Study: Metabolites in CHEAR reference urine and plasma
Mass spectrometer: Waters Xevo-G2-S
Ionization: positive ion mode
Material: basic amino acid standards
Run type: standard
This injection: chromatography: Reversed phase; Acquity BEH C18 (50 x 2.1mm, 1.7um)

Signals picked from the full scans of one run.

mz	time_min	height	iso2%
275.046	0.83	7.0e2	-
201.048	0.83	4.0e2	-
158.968	0.83	2.3e2	-
253.955	0.83	2.2e2	-
184.013	0.83	1.9e2	-
137.995	0.84	6.4e2	-
194.117	0.84	5.8e2	-
161.019	0.84	3.3e2	-
154.062	0.84	3.1e2	-
146.061	0.84	2.1e2	-
329.975	0.84	1.6e2	-
229.126	0.86	4.9e2	-
337.084	0.86	2.0e2	-
254.072	0.88	6.8e2	-
280.099	0.88	2.9e2	-
337.096	0.88	2.7e2	-
171.991	0.88	2.4e2	-
296.021	0.89	9.0e2	-
259.026	0.89	7.6e2	-
311.995	0.89	6.4e2	-
292.027	0.89	4.3e2	-
569.067	0.89	4.0e2	-
842.090	0.89	2.0e2	-
158.962	0.91	9.8e2	-
525.104	0.91	4.7e2	-
297.034	0.91	1.8e2	-
253.059	0.93	8.0e2	-
547.085	0.93	4.1e2	-
186.952	0.93	3.2e2	-
271.043	0.93	2.4e2	-
171.150	0.93	1.7e2	-
255.948	0.93	1.6e2	-
141.957	0.94	4.1e2	-
229.154	0.94	3.2e2	-
230.145	0.94	3.1e2	-
178.125	0.94	2.9e2	-
279.049	0.97	2.4e2	-
275.059	0.98	7.0e2	-
172.114	0.98	3.3e2	-
311.985	0.98	3.3e2	-
600.994	0.98	3.0e2	-
182.976	0.98	2.6e2	-
547.099	0.98	2.6e2	-
503.115	0.98	2.4e2	-
143.993	1.00	6.6e2	-
585.019	1.00	3.5e2	-
337.103	1.00	3.1e2	-
140.066	1.00	2.5e2	-
130.063	1.00	1.1e2	-
144.001	1.02	7.0e2	-
237.055	1.02	7.0e2	-
296.050	1.02	4.4e2	-
172.960	1.02	4.2e2	-
184.988	1.02	2.8e2	-
142.997	1.02	2.6e2	-
237.031	1.03	4.5e2	-
276.052	1.03	3.9e2	-
586.042	1.03	2.3e2	-
118.087	1.05	8.6e2	-
139.985	1.05	3.7e2	-
239.061	1.05	3.0e2	-
569.075	1.05	2.9e2	-
104.110	1.05	2.4e2	-
569.038	1.05	2.1e2	-
130.965	1.05	2.0e2	-
525.078	1.05	1.4e2	-
502.110	1.07	6.4e2	-
157.081	1.07	4.3e2	-
140.069	1.07	2.5e2	-
601.021	1.07	2.3e2	-
186.966	1.07	2.2e2	-
130.969	1.07	1.4e2	-
158.959	1.08	1.0e3	-
272.033	1.08	7.2e2	-
141.960	1.08	4.0e2	-
270.051	1.10	5.7e2	-
255.015	1.10	2.9e2	-
238.051	1.10	2.7e2	-
186.956	1.12	5.4e2	-
171.987	1.12	4.1e2	-
279.055	1.12	3.0e2	-
178.130	1.12	2.0e2	-
569.095	1.12	1.6e2	-
525.095	1.14	5.8e2	-
102.036	1.14	2.1e2	-
182.990	1.15	8.9e2	-
501.142	1.15	7.7e2	-
158.954	1.15	5.8e2	-
167.023	1.15	5.5e2	-
194.118	1.15	4.0e2	-
272.050	1.15	3.0e2	-
172.950	1.15	2.7e2	-
158.000	1.15	2.2e2	-
776.177	1.15	1.6e2	-
104.108	1.17	4.4e2	-
337.105	1.17	3.0e2	-
279.075	1.17	3.0e2	-
268.055	1.19	3.2e2	-
280.091	1.19	2.1e2	-
273.043	1.20	1.0e3	-
259.029	1.20	5.3e2	-
327.987	1.20	3.7e2	-
178.123	1.20	3.1e2	-
275.002	1.20	2.5e2	-
335.004	1.20	2.5e2	-
157.086	1.22	5.2e2	-
238.042	1.22	2.2e2	-
296.017	1.24	5.3e2	-
221.013	1.24	2.8e2	-
279.087	1.25	7.6e2	-
168.085	1.25	4.9e2	-
158.006	1.25	2.6e2	-
182.986	1.28	8.4e2	-
137.993	1.28	6.7e2	-
273.054	1.28	6.7e2	-
102.033	1.28	4.5e2	-
168.073	1.28	2.4e2	-
395.971	1.28	1.4e2	-
270.046	1.29	1.0e3	-
182.976	1.29	5.7e2	-
524.082	1.29	4.5e2	-
523.056	1.31	5.4e2	-
443.130	1.31	3.8e2	-
421.153	1.31	2.3e2	-
545.055	1.33	3.2e2	-
521.100	1.33	2.3e2	-
168.077	1.34	6.5e2	-
268.060	1.34	5.8e2	-
501.167	1.34	5.4e2	-
279.099	1.34	4.7e2	-
474.065	1.34	4.2e2	-
292.009	1.34	3.5e2	-
250.048	1.36	1.1e3	-
420.156	1.36	5.7e2	-
585.040	1.36	4.7e2	-
569.062	1.36	4.6e2	-
312.015	1.36	4.1e2	-
546.168	1.36	4.0e2	-
522.078	1.36	4.0e2	-
296.044	1.38	7.0e2	-
525.085	1.38	5.0e2	-
765.693	1.39	9.4e2	-
547.085	1.39	8.5e2	-
640.644	1.39	5.1e2	-
291.012	1.39	5.0e2	-
753.129	1.39	4.4e2	-
777.205	1.39	4.2e2	-
522.112	1.41	5.2e2	-
1004.264	1.41	4.5e2	-
1088.940	1.41	4.4e2	-
773.166	1.41	4.3e2	-
752.136	1.41	4.2e2	-
774.180	1.41	3.1e2	-
291.041	1.41	2.9e2	-
525.105	1.43	1.0e3	-
878.692	1.43	9.4e2	-
275.041	1.43	8.5e2	-
1131.235	1.43	8.1e2	-
585.031	1.43	7.0e2	-
156.084	1.43	5.9e2	-
1088.973	1.43	5.5e2	-
598.065	1.43	4.6e2	-
766.220	1.43	4.3e2	-
1129.776	1.43	3.0e2	-
419.145	1.43	2.7e2	-
879.760	1.44	8.9e2	-
766.177	1.44	8.2e2	-
1131.302	1.44	7.8e2	-
1089.937	1.44	7.7e2	-
881.169	1.44	7.3e2	-
327.983	1.44	6.9e2	-
1172.651	1.44	6.8e2	-
276.043	1.44	6.1e2	-
752.188	1.44	5.7e2	-
753.635	1.44	5.4e2	-
1004.195	1.44	4.6e2	-
311.986	1.44	4.5e2	-
59.054	1.44	3.7e2	-
898.677	1.44	3.2e2	-
541.083	1.46	5.9e2	-
1004.226	1.46	5.6e2	-
881.257	1.46	5.2e2	-
1008.210	1.46	5.2e2	-
880.159	1.46	5.0e2	-
127.053	1.46	5.0e2	-
929.218	1.46	4.3e2	-
1172.571	1.46	4.2e2	-
1016.232	1.46	4.0e2	-
1130.252	1.46	3.8e2	-
59.118	1.46	3.4e2	-
784.155	1.46	3.2e2	-
879.260	1.46	2.8e2	-
504.108	1.48	7.9e2	-
1089.975	1.48	7.3e2	-
1027.231	1.48	5.2e2	-
1090.319	1.48	4.6e2	-
1013.239	1.48	4.2e2	-
629.110	1.48	3.6e2	-
1131.735	1.50	8.8e2	-
1131.338	1.50	6.2e2	-
628.695	1.50	5.9e2	-
881.692	1.50	5.0e2	-
792.139	1.50	3.4e2	-
59.033	1.50	2.7e2	-
629.186	1.51	9.4e2	-
1089.922	1.51	9.4e2	-
1132.274	1.51	7.0e2	-
878.721	1.51	6.8e2	-
879.189	1.51	6.6e2	-
128.067	1.51	6.5e2	-
881.268	1.51	6.1e2	-
1005.843	1.51	5.4e2	-
766.204	1.51	5.4e2	-
59.137	1.51	4.6e2	-
1172.673	1.51	4.3e2	-
878.755	1.51	3.5e2	-
891.746	1.51	3.4e2	-
296.021	1.53	8.2e2	-
1089.659	1.53	7.0e2	-
1172.619	1.53	6.5e2	-
504.156	1.53	6.0e2	-
1088.885	1.53	5.2e2	-
1089.530	1.53	4.9e2	-
58.984	1.53	4.4e2	-
1172.555	1.53	3.8e2	-
777.221	1.53	3.2e2	-
144.082	1.53	3.1e2	-
784.655	1.53	2.9e2	-
59.071	1.53	2.7e2	-
1173.926	1.55	1.0e3	-
1088.932	1.55	9.2e2	-
1172.597	1.55	7.6e2	-
522.093	1.55	5.9e2	-
1174.610	1.55	5.4e2	-
890.726	1.55	5.1e2	-
1003.217	1.55	3.3e2	-
1096.937	1.55	3.2e2	-
765.653	1.56	9.0e2	-
1089.639	1.56	7.8e2	-
1172.906	1.56	7.8e2	-
777.160	1.56	6.8e2	-
1131.319	1.56	6.6e2	-
629.117	1.56	6.5e2	-
1174.643	1.56	6.2e2	-
1008.279	1.56	5.2e2	-
156.079	1.56	5.0e2	-
1005.920	1.56	4.4e2	-
145.064	1.58	9.8e2	-
1173.664	1.58	8.6e2	-
1006.797	1.58	6.6e2	-
1090.230	1.58	6.4e2	-
1173.227	1.58	5.8e2	-
1089.546	1.58	5.8e2	-
1008.299	1.58	5.1e2	-
1132.250	1.58	5.0e2	-
157.088	1.58	4.3e2	-
880.148	1.58	4.3e2	-
1174.573	1.58	4.0e2	-
782.133	1.58	3.6e2	-
639.611	1.58	3.4e2	-
1180.663	1.58	3.0e2	-
648.155	1.58	3.0e2	-
777.184	1.58	2.9e2	-
892.201	1.58	2.8e2	-
755.740	1.60	1.0e3	-
275.001	1.60	7.4e2	-
890.693	1.60	7.1e2	-
505.123	1.60	5.9e2	-
1132.299	1.60	5.5e2	-
881.725	1.60	5.5e2	-
171.103	1.60	5.3e2	-
1131.698	1.60	4.3e2	-
879.229	1.60	4.2e2	-
753.723	1.60	3.4e2	-
906.663	1.60	3.1e2	-
104.107	1.60	3.1e2	-
1013.214	1.60	2.7e2	-
275.030	1.60	2.1e2	-
880.754	1.62	1.0e3	-
1005.823	1.62	6.2e2	-
899.195	1.62	5.4e2	-
756.259	1.62	4.1e2	-
754.768	1.62	4.0e2	-
1180.281	1.62	3.7e2	-
1090.922	1.62	3.5e2	-
1089.603	1.64	5.8e2	-
778.164	1.64	5.8e2	-
773.176	1.64	4.3e2	-
648.639	1.64	3.5e2	-
776.184	1.65	8.8e2	-
1089.881	1.65	6.7e2	-
1172.988	1.65	6.4e2	-
1174.310	1.65	5.5e2	-
1004.279	1.65	5.4e2	-
765.218	1.65	4.8e2	-
1004.725	1.65	4.7e2	-
767.167	1.65	4.6e2	-
776.119	1.65	4.4e2	-
522.084	1.65	4.4e2	-
170.091	1.65	4.3e2	-
879.647	1.65	4.1e2	-
502.142	1.65	4.0e2	-
784.143	1.65	3.8e2	-
526.104	1.65	2.9e2	-
1133.236	1.65	1.9e2	-
753.180	1.67	1.0e3	-
1172.933	1.67	8.1e2	-
756.665	1.67	8.0e2	-
647.652	1.67	7.3e2	-
766.200	1.67	5.9e2	-
585.051	1.67	5.8e2	-
1173.679	1.67	5.0e2	-
525.080	1.67	4.7e2	-
1004.742	1.67	4.6e2	-
773.663	1.67	4.6e2	-
171.109	1.67	4.2e2	-
1174.344	1.67	3.9e2	-
127.055	1.67	3.9e2	-
1180.983	1.67	2.8e2	-
753.161	1.69	1.0e3	-
1097.231	1.69	6.4e2	-
1181.279	1.69	5.4e2	-
890.746	1.69	5.4e2	-
648.139	1.69	4.9e2	-
1089.961	1.69	4.9e2	-
270.030	1.69	3.7e2	-
1007.717	1.69	3.6e2	-
756.720	1.69	3.0e2	-
502.119	1.70	1.1e3	-
1131.259	1.70	1.1e3	-
1005.698	1.70	9.1e2	-
781.643	1.70	7.2e2	-
541.084	1.70	6.5e2	-
907.169	1.70	3.9e2	-
929.544	1.70	3.5e2	-
1090.937	1.70	3.5e2	-
523.074	1.70	3.3e2	-
758.206	1.70	2.9e2	-
1174.275	1.72	9.3e2	-
1172.960	1.72	7.9e2	-
639.674	1.72	7.3e2	-
1005.677	1.72	7.2e2	-
766.680	1.72	6.3e2	-
1096.943	1.72	5.6e2	-
541.059	1.72	5.6e2	-
1006.578	1.72	5.4e2	-
1131.722	1.72	5.1e2	-
1004.243	1.74	8.1e2	-
630.152	1.74	7.9e2	-
753.654	1.74	7.3e2	-
776.129	1.74	6.9e2	-
891.708	1.74	6.7e2	-
1006.165	1.74	5.9e2	-
1130.261	1.74	4.0e2	-
601.022	1.74	3.7e2	-
327.965	1.74	3.5e2	-
1173.010	1.74	2.6e2	-
1088.577	1.74	2.3e2	-
640.142	1.75	1.0e3	-
1089.619	1.75	9.4e2	-
891.195	1.75	8.3e2	-
156.078	1.75	8.2e2	-
628.617	1.75	8.0e2	-
879.203	1.75	7.3e2	-
898.665	1.75	4.9e2	-
1173.902	1.75	4.8e2	-
1174.015	1.75	3.0e2	-
880.241	1.77	9.9e2	-
756.134	1.77	9.7e2	-
525.122	1.77	5.7e2	-
891.254	1.77	5.3e2	-
420.141	1.77	5.2e2	-
1017.213	1.77	5.0e2	-
891.668	1.77	5.0e2	-
767.165	1.77	4.7e2	-
1016.746	1.77	4.1e2	-
880.152	1.77	3.9e2	-
858.079	1.77	2.7e2	-
1185.950	1.77	2.5e2	-
522.102	1.79	7.1e2	-
880.262	1.79	6.2e2	-
1089.655	1.79	5.8e2	-
752.162	1.79	5.6e2	-
172.075	1.79	5.1e2	-
1013.214	1.79	5.1e2	-
311.988	1.79	4.2e2	-
892.229	1.79	4.0e2	-
1028.232	1.79	3.7e2	-
1024.217	1.79	3.3e2	-
754.082	1.79	3.0e2	-
766.151	1.80	9.9e2	-
629.166	1.80	9.5e2	-
145.063	1.80	9.2e2	-
1012.897	1.80	6.1e2	-
1172.980	1.80	5.7e2	-
881.712	1.80	4.3e2	-
630.162	1.80	4.1e2	-
766.224	1.80	3.9e2	-
782.176	1.80	2.9e2	-
765.703	1.82	1.1e3	-
